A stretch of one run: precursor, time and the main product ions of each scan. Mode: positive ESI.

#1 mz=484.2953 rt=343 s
194.137:5 235.920:2 254.248:100 255.252:19 404.271:2 404.338:61 405.341:17 471.511:2 472.497:2 482.212:2

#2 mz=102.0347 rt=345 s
79.019:17 84.960:100 88.023:29 90.962:5

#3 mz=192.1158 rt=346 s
95.085:36 125.083:33 136.940:6 156.959:17 160.005:28 160.030:32 165.165:22 172.966:22 172.995:11 174.969:100 178.041:31 184.178:25 190.120:36

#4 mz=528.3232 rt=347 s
89.064:7 141.166:10 173.086:11 198.051:7 238.164:9 254.246:100 255.256:12 323.895:9 344.064:7 427.845:9 448.358:41 449.362:12 489.808:8 497.204:7 507.822:7 516.266:8 525.832:8 528.317:16

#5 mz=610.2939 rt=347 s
189.046:5 207.059:6 233.068:9 251.080:16 255.104:3 259.135:3 277.095:32 278.096:5 288.188:4 295.104:3 342.200:5 357.052:8 387.250:3 418.455:3 530.343:5 531.329:4 590.809:4 610.294:100

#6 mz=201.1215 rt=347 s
142.015:29 175.937:17 178.039:100 182.035:35 183.175:28

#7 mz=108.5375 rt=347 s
97.037:30 98.511:100 100.512:28

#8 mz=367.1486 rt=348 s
194.942:9 209.048:10 211.951:10 212.085:9 225.152:20 233.077:10 241.943:10 242.145:10 243.165:16 259.160:33 261.173:41 269.178:20 287.191:100 305.199:56 306.203:13 323.209:12 342.195:17 367.148:95

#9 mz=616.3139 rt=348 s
202.115:4 237.065:4 246.874:4 254.243:8 283.114:4 283.180:4 296.291:4 367.143:4 385.149:3 409.177:3 421.350:6 496.359:13 497.364:8 536.421:7 581.631:3 601.349:3 613.339:3 616.312:100

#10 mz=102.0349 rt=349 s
84.959:100 88.024:53 91.528:56 97.029:38 99.530:17

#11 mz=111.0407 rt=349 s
87.004:37 88.026:100 100.013:47 105.012:38

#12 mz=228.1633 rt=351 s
109.100:28 169.077:40 173.932:33 178.041:49 185.044:41 186.934:32 191.103:40 210.159:71 219.156:100 219.275:13

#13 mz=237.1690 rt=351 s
87.046:15 133.087:18 153.126:9 181.086:11 189.132:12 207.055:10 207.129:15 219.152:35 228.159:100 232.911:9 237.170:47

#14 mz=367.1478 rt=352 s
93.069:21 103.075:21 190.131:22 225.145:33 241.148:34 243.162:20 243.881:19 261.172:67 265.151:19 268.138:19 279.184:29 285.173:28 285.817:19 287.195:40 305.197:34 350.915:19 365.206:26 367.145:100

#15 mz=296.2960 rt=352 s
137.129:12 145.108:15 161.118:15 227.953:22 248.940:15 260.924:23 272.902:4 273.955:11 274.135:14 277.159:12 277.932:9 284.796:19 296.296:100

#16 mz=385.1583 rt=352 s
95.089:11 129.069:10 162.000:9 239.059:9 244.165:11 261.178:23 270.961:10 273.848:12 281.188:10 287.186:63 296.299:13 300.288:14 305.198:34 349.132:12 367.145:77 368.150:20 369.149:9 385.157:100

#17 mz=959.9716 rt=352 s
97.065:18 452.089:10 496.775:12 632.282:14 693.234:9 712.667:13 724.780:11 749.338:11 764.337:13 765.141:16 768.481:11 791.668:8 815.144:12 875.391:8 920.578:13 931.568:10 957.646:25 959.976:100

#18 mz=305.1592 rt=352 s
177.046:6 199.060:4 211.978:8 214.960:7 228.161:7 230.945:12 258.905:11 263.082:3 285.020:8 285.180:2 288.166:5 301.923:8 303.189:5 305.155:100

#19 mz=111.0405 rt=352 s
79.020:36 87.021:19 88.024:100 97.029:85 100.032:61

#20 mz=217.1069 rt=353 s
155.917:10 170.965:7 180.946:6 195.116:7 198.995:5 204.951:7 217.104:100

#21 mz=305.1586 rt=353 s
91.055:4 205.115:2 213.965:1 242.767:4 245.087:4 273.207:5 289.220:4 297.897:5 299.040:6 302.066:4 302.089:3 303.140:3 303.186:5 305.156:100

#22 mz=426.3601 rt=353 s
95.087:34 96.089:27 173.049:37 175.140:28 217.073:26 254.874:28 290.904:41 303.163:32 307.267:100 308.271:30 309.903:41 321.115:30 368.009:33 370.379:27 398.861:28 405.160:37 423.167:47 424.182:29

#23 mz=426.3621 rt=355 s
167.103:30 212.997:34 237.189:32 241.989:30 256.872:31 285.183:35 307.268:66 324.324:29 360.408:49 369.141:31 370.153:44 388.158:39 388.452:34 391.846:31 403.199:44 405.159:52 424.349:30 426.359:100

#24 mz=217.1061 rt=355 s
144.043:5 162.942:5 174.972:9 180.057:7 182.027:3 198.130:6 200.925:4 217.104:100

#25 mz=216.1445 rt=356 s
92.988:72 97.100:63 150.044:51 162.063:96 175.120:40 177.969:55 180.052:92 187.125:100 196.132:81 199.965:51 205.218:79

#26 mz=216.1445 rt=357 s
85.102:63 146.040:68 167.068:48 174.975:91 180.059:55 196.098:18 198.956:42 199.064:61 204.945:77 205.136:87 207.142:100

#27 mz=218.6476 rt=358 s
151.043:9 180.055:14 189.042:6 195.207:15 196.128:7 213.106:8 217.104:100

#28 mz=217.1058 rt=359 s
192.984:5 197.973:2 200.022:6 200.925:7 205.128:9 213.082:8 217.104:100

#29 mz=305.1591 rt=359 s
117.070:4 181.127:5 189.115:5 189.162:6 233.843:8 249.887:2 252.915:5 258.881:2 263.103:3 269.178:5 271.225:3 289.212:4 303.192:6 303.312:3 305.157:100

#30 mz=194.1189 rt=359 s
88.953:39 89.058:26 128.063:41 140.961:23 157.958:8 158.972:44 160.106:38 174.968:32 174.982:31 176.991:37 177.979:34 185.066:51 194.122:100

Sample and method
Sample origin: Homo sapiens
Mass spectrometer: maXis
Sample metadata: material: facial skin swab; clinical group: healthy; extract: ethanol-water 1:1; method: C18 reverse phase, ESI positive, maXis
Project: Shiseido skin samples
Tags: skin, beauty products
MassIVE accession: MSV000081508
